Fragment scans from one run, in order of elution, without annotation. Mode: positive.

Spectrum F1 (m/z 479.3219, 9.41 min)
strong (>30%): 98.9823 267.1699 479.3208
medium (5-30%): 124.9392 133.0844 226.2134 311.1338 312.1114 435.3678 435.8745 460.2874 465.1219 477.0290 477.2961

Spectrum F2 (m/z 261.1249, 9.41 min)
strong (>30%): 261.1271
medium (5-30%): 135.0869 138.1017 174.1118 175.0605 219.1481
weak (<5%): 219.1110

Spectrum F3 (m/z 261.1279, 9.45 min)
strong (>30%): 261.1305
medium (5-30%): 83.0491 153.0901 175.0605 176.0679 219.1280 224.1587
weak (<5%): 157.0527 189.0456 197.1002 216.1205

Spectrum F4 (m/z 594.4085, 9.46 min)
strong (>30%): 594.4081
medium (5-30%): 98.9865 109.0268 117.0884 118.0933 146.1189 147.1203 157.0803 167.0536 236.2301 255.2323 256.2436 259.8899 283.2637 290.2325 291.8403 310.3065 311.2806 323.7123 382.3695 421.7386 576.5921 577.5789 591.3138 591.3679 591.4111 592.3951 592.4368

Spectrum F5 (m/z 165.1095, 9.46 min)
strong (>30%): 124.0855 165.1105
medium (5-30%): 84.0445 125.0775 149.0826
weak (<5%): 148.0826

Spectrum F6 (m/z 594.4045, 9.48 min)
strong (>30%): 594.4038
medium (5-30%): 227.1985 255.2253 592.4289
weak (<5%): 98.9877 115.0778 184.1732 196.2020 236.2316 239.2312 240.0853 257.0948 283.2658 308.3010 310.2586 310.3051 311.2898 417.2932 511.2736 572.8194 578.5724 590.9879 591.3284 591.4048 591.4573 591.9202 592.9037

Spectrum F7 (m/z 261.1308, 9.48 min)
strong (>30%): 261.1290
medium (5-30%): 90.9738 92.9753 138.1024 144.0794 149.0851 159.0695 164.0639 174.0970 175.0582 176.0645 188.0653 189.0586 200.1118 222.0630 231.0690 244.1516 246.1004 259.1060

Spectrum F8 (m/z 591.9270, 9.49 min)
strong (>30%): 227.1988 255.2341 283.2586 327.3306 588.5540 589.3527 589.3904 589.5561 590.0643
medium (5-30%): 143.1004 147.0186 257.2368 265.1705 295.6857 297.0802 307.2187 310.3191 410.7885 446.3506 514.7297 518.3428 554.8492 583.9166 588.4395 590.4059 591.9332

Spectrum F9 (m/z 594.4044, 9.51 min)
strong (>30%): 594.4054
medium (5-30%): 101.0693 227.1958 283.2571 310.3116 591.3901 591.9304
weak (<5%): 80.9739 85.1003 121.0996 173.1345 255.0462 255.2339 265.2687 268.2944 285.2641 297.0749 311.2917 311.3214 327.3321 335.0872 403.2404 514.8831 557.7598 591.8735 592.4144 592.4747 592.5441

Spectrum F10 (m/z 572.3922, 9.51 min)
strong (>30%): 572.3918
medium (5-30%): 101.0720 133.0844 157.1235 186.1119 227.2041 241.1782 255.2351 256.2234 449.0095 567.9177 570.4094
weak (<5%): 91.9794 121.0622 147.1593 227.1689 228.1912 229.2047 234.0890 252.9343 288.2095 306.1570 524.9592 569.3182 569.4702

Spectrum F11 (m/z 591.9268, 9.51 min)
strong (>30%): 191.1093 226.1164 227.2018 283.2631 310.3054 312.3120 437.2163 508.8279 588.4127 588.5413 588.9178 589.3810 589.4199 591.9343
medium (5-30%): 81.0314 140.0283 254.1385 255.2326 308.3560 313.1985 403.3313 426.1201 451.2416 477.1124 589.9197 590.3611 590.4205

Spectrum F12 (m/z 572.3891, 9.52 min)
strong (>30%): 572.3933
medium (5-30%): 89.0606 211.0410 227.2008 569.3264 569.4598 570.3265 570.4191
weak (<5%): 136.0400 140.0663 187.0980 199.0974 221.1352 228.1976 255.2266 311.3010 312.2981 318.9723 343.2667 355.1704 391.2427 436.4202 523.1405 545.3530 553.4140 569.4033 569.9140 570.2706

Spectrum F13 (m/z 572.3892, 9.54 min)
strong (>30%): 572.3921
medium (5-30%): 150.0670 569.3973 570.4169
weak (<5%): 133.0866 137.0681 140.0758 157.1275 211.0476 227.1962 252.9578 254.7581 283.2538 284.2664 357.1445 423.8128 489.9977 495.4422 527.3631 553.4203 562.3627 565.9846 569.3091 569.3563 569.4663 569.9166 570.3128 570.8877

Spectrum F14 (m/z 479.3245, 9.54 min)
strong (>30%): 479.3260
medium (5-30%): 82.9513 98.9830 124.9360 150.0464 157.1392 267.1742 268.1739 317.2838 396.9699
weak (<5%): 124.0819 132.1018 165.9595 172.0054 175.0360 219.0024 254.2821 269.1049 284.8102 286.9889 311.1301 314.8527 437.3664 440.5103 475.9771 476.4064 477.2845

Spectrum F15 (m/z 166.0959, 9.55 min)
strong (>30%): 124.0855 166.0954
medium (5-30%): 148.0824
weak (<5%): 83.0595 121.0738 125.0688

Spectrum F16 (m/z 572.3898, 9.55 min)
strong (>30%): 572.3907
medium (5-30%): 87.0443 109.1017 175.9908 189.1685 227.2054 232.0641 283.2673 428.9521 450.2847 504.7563 525.4125 568.9144 569.3275 569.8988 570.4291 570.4726
weak (<5%): 228.2121 246.0940 372.2132 378.2217 443.3520 459.0524 485.3005 511.2451 542.5320 554.4516 558.4067

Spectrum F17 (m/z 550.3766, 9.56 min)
strong (>30%): 550.3828
medium (5-30%): 87.0425 225.0322 227.2007 293.1270 312.2939 411.0005 411.2737 479.3315 480.3171 532.4937 547.3190 548.3782
weak (<5%): 99.0758 124.9333 152.0075 177.1077 221.0183 222.0911 235.1286 236.1197 241.1002 270.2300 312.2429 313.1251 377.2190 503.1656 548.3113

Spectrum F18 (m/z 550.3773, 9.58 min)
strong (>30%): 550.3775
medium (5-30%): 76.0366 90.9681 101.0747 136.0856 184.8918 191.1485 211.2027 270.2475 291.2140 374.2431 380.1671 479.3178 530.4524 547.3608 548.4397
weak (<5%): 112.1177 119.0854 169.0441 176.1173 233.0252 239.2242 272.9975 311.3111 429.2756 480.3314 482.2988 548.6028

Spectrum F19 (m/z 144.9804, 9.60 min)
strong (>30%): 121.9647
medium (5-30%): 85.0393 86.0975 104.0456 122.9698 124.0590 131.9642 144.9818
weak (<5%): 123.9594

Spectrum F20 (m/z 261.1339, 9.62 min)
strong (>30%): 83.0162 175.0627 175.1104 176.0905
medium (5-30%): 167.0969 216.1287 224.1329 243.1500

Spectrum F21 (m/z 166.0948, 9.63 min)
strong (>30%): 124.0857 166.0958
medium (5-30%): 125.0877
weak (<5%): 83.0582 84.0433 107.0611 109.0374 120.9102 125.0663

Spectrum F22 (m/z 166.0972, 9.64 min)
strong (>30%): 124.0855 166.0955
medium (5-30%): 84.0413 125.0724
weak (<5%): 83.0608 123.0860 148.0827 149.0619 150.0617

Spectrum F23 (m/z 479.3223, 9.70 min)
strong (>30%): 479.3240
medium (5-30%): 98.9830 124.9341
weak (<5%): 127.0863 177.1137 201.9776 207.1025 247.0509 254.0551 267.1705 299.2539 311.1337 315.2694 320.9619 321.8622 398.0104 432.3420 435.0456 435.3628 441.6829 459.2691 462.9632 473.3448 476.3194 477.4033

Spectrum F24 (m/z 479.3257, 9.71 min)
strong (>30%): 479.3229
medium (5-30%): 98.9840 267.1721 311.1354
weak (<5%): 107.9668 125.0744 164.0824 177.1115 226.9497 254.2820 285.9903 296.8896 299.1490 305.1139 308.9033 343.2327 406.1037 409.2166 411.1852 415.8191 422.1122 431.3642 435.3577 461.7113 470.7428 476.3948 477.2711 477.3032

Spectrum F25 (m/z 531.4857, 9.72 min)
strong (>30%): 531.4930
medium (5-30%): 101.0680 139.8512 145.9442 168.0441 190.8992 200.0596 306.0095 311.2859 322.1198 361.1700 363.2274 369.2244 386.8573 466.3339 484.0468 513.0628 526.4093 529.3601 529.3856
weak (<5%): 137.1302 247.0774 486.3506 507.2103 529.2090

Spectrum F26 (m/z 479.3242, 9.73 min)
strong (>30%): 479.3235
medium (5-30%): 98.9829 124.9361 267.1687 268.1793 311.1349 413.3530
weak (<5%): 80.9452 121.0068 166.0964 169.0445 175.0359 217.9412 227.8340 248.8596 278.2870 354.9393 414.9881 431.3498 436.3626 463.3989 469.8776 476.4612

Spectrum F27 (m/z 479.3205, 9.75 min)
strong (>30%): 479.3239
medium (5-30%): 98.9826 263.1189 311.1353
weak (<5%): 85.0271 111.1122 116.9911 124.9354 142.9454 184.8836 185.0749 189.1211 194.0906 241.1398 268.1753 283.2494 300.0997 311.0924 312.1391 430.9811 432.3474 435.2701 435.3148 435.3585 436.0182

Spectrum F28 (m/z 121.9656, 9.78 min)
strong (>30%): 121.9649
medium (5-30%): 122.0108 122.0991

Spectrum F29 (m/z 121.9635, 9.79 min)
strong (>30%): 121.9636
medium (5-30%): 108.9443

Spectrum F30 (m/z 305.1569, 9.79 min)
strong (>30%): 305.1570
medium (5-30%): 102.1249 168.0343 190.0191 212.2398 213.2350 218.8960 225.0943 298.0286 303.1520
weak (<5%): 91.0528 201.0753

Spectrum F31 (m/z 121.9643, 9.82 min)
strong (>30%): 95.0575 121.9642

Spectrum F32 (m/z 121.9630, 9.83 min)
strong (>30%): 121.9640
medium (5-30%): 120.0842

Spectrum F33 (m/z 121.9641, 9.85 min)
strong (>30%): 121.9655 122.0967
medium (5-30%): 121.0682

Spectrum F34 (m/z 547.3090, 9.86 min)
strong (>30%): 479.3254
medium (5-30%): 82.9384 124.9414 166.9895 168.0371 193.9968 211.0435 219.0019 226.9409 243.9401 277.0126 358.9313 409.0410 455.9137 475.2620 480.2419 480.3338 481.3412 487.2707 488.0190 503.9080 511.9910 544.3160 544.4067 545.3819
weak (<5%): 406.1789 479.4019 505.0004

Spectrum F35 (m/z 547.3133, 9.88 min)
strong (>30%): 479.3261 480.3292
medium (5-30%): 87.0543 90.9767 176.0664 184.8874 185.8862 198.9926 211.0417 226.9529 234.8712 284.2569 311.1349 312.1338 322.1953 347.0327 373.9078 375.1800 445.3466 465.2837 501.0137 502.9582 506.8843 509.3678 544.3304 544.4089 545.3677 547.3123

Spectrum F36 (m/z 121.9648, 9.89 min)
strong (>30%): 121.9647
medium (5-30%): 79.0485 83.0561 95.0607 103.9529 107.0598

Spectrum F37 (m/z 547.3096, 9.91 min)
strong (>30%): 479.3236 480.3233 545.3654 547.3118
medium (5-30%): 80.9461 90.9773 116.1054 172.9293 212.0347 308.9624 381.1564 479.2508 480.2437 544.3999 544.5623 545.2632 545.4898
weak (<5%): 152.0069 175.0235 203.1054 282.9265 311.1022 311.1393 316.9566 545.0050 545.4485

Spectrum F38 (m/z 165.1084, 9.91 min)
strong (>30%): 124.0848
medium (5-30%): 83.0586 84.0420 124.0479 125.0705 135.0401 148.0864
weak (<5%): 149.0766

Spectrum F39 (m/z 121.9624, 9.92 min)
strong (>30%): 121.9638
medium (5-30%): 121.0650 122.0706 122.0960

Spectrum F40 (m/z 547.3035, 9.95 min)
strong (>30%): 479.3249 480.3277
medium (5-30%): 112.0743 140.1431 264.2708 311.1411 545.3704
weak (<5%): 101.0683 111.0707 116.0674 169.1493 225.1826 226.8735 249.9200 254.9816 255.1339 265.2712 339.9518 345.0700 376.9449 408.9554 419.2161 481.3289 498.3328 500.9471 543.2887 544.3751 545.2183

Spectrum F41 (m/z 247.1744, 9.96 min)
strong (>30%): 124.0859
medium (5-30%): 125.0879 146.0975 206.1370
weak (<5%): 80.9449 148.0888 162.0102 163.1357 163.9008 165.1120 189.1086 203.0583

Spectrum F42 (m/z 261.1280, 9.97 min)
strong (>30%): 261.1287
medium (5-30%): 126.0243 142.0660 244.1217
weak (<5%): 175.0636 186.0834 189.0757

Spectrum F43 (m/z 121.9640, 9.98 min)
strong (>30%): 121.9647
medium (5-30%): 80.0500 105.0699

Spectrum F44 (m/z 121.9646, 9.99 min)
strong (>30%): 121.9647 122.0713
medium (5-30%): 121.0761 122.0939

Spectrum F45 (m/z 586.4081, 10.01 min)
strong (>30%): 582.8615 586.4049
medium (5-30%): 80.9749 190.9667 191.0145 191.1298 216.9263 219.0274 240.2666 242.8338 255.1530 256.0099 270.9576 281.3035 284.1569 298.0251 416.9661 421.1081 426.2218 447.1938 480.3177 517.3124 557.7363 558.0328 568.9868 582.8201 583.9534 584.3163

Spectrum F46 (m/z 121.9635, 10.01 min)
strong (>30%): 121.9655
medium (5-30%): 80.9382 81.0440

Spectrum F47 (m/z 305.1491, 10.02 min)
strong (>30%): 91.0524 168.0354 170.0227 303.3141
medium (5-30%): 80.9451 90.9742 101.0667 118.9403 158.0727 169.0237 169.9611 169.9984 181.1047 190.0518 204.1713 211.9436 213.2320 222.9881 228.1189 236.0588 257.9989 258.9971 265.1119 303.1173 303.1406

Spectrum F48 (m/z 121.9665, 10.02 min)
strong (>30%): 121.9640
medium (5-30%): 105.0688

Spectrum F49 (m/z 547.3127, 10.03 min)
strong (>30%): 479.3203
medium (5-30%): 90.9731 124.9423 240.9706 259.0059 264.2630 287.2486 340.9597 480.3296 481.2599 481.3203 498.3418 544.4513 544.9971 545.3746 545.4680 547.3192
weak (<5%): 163.1468 211.0310 226.9609 237.9799 276.9592 282.2728 299.1191 483.1510 491.1892 544.2672 544.3961

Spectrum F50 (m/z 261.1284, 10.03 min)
strong (>30%): 261.1277
medium (5-30%): 87.9768 90.9750 91.9785 105.0378 172.0753 175.0641 245.1488
weak (<5%): 123.0899 175.0338 188.0523 188.1005 189.0720 200.1229 218.1011

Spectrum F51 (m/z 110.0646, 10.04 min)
strong (>30%): 109.0740 110.0708

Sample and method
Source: Homo sapiens
Mass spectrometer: maXis impact HD
Sample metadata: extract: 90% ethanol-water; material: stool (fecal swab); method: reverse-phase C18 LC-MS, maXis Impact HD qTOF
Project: American Gut Phase 1 - Metabolomics
